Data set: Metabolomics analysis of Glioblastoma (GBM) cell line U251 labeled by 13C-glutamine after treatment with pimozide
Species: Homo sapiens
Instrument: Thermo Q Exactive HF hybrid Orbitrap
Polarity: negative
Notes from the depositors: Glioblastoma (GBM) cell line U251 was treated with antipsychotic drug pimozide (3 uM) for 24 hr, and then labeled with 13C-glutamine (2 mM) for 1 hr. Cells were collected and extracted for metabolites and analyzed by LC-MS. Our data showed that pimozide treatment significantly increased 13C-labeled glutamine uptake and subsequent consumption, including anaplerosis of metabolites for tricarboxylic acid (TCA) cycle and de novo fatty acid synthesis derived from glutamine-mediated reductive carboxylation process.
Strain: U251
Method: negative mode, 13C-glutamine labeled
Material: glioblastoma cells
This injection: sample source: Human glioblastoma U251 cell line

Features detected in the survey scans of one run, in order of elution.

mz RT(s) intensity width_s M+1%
246.074 563 1.2e5 5 -
218.963 563 4.2e5 25 -
260.059 563 2.7e5 5 17
147.045 563 2.7e5 5 6
248.033 563 1.4e5 4 -
195.013 563 4.9e5 57 -
154.947 563 3.0e5 23 -
187.061 563 1.4e5 13 -
148.016 564 1.2e5 59 -
229.980 565 1.8e5 58 -
303.966 565 1.4e5 56 -
195.033 566 1.4e5 11 -
171.029 567 1.2e5 5 -
309.112 567 2.6e5 4 -
161.045 567 3.2e5 27 7
86.008 569 1.2e5 23 -
87.045 570 1.9e5 9 -
481.976 572 3.4e5 55 -
155.002 574 7.8e5 303 -
382.550 576 1.7e5 8 31
305.962 576 1.3e5 57 -
211.930 576 1.8e5 56 -
234.920 576 1.2e5 54 -
191.082 578 1.2e5 5 -
176.949 580 4.7e5 54 -
205.071 580 1.3e5 7 -
60.016 582 3.3e5 36 -
153.023 582 2.8e5 12 -
72.993 583 3.7e5 58 -
136.863 584 1.7e5 76 -
214.923 584 1.7e5 39 -
277.059 584 1.2e5 3 -
144.978 585 8.3e5 91 -
306.957 585 4.0e5 50 -
238.911 585 1.4e5 74 -
178.945 585 2.6e5 43 -
290.903 587 3.5e5 39 -
158.993 589 1.8e5 84 -
132.953 589 2.6e5 57 -
236.916 589 2.3e5 41 -
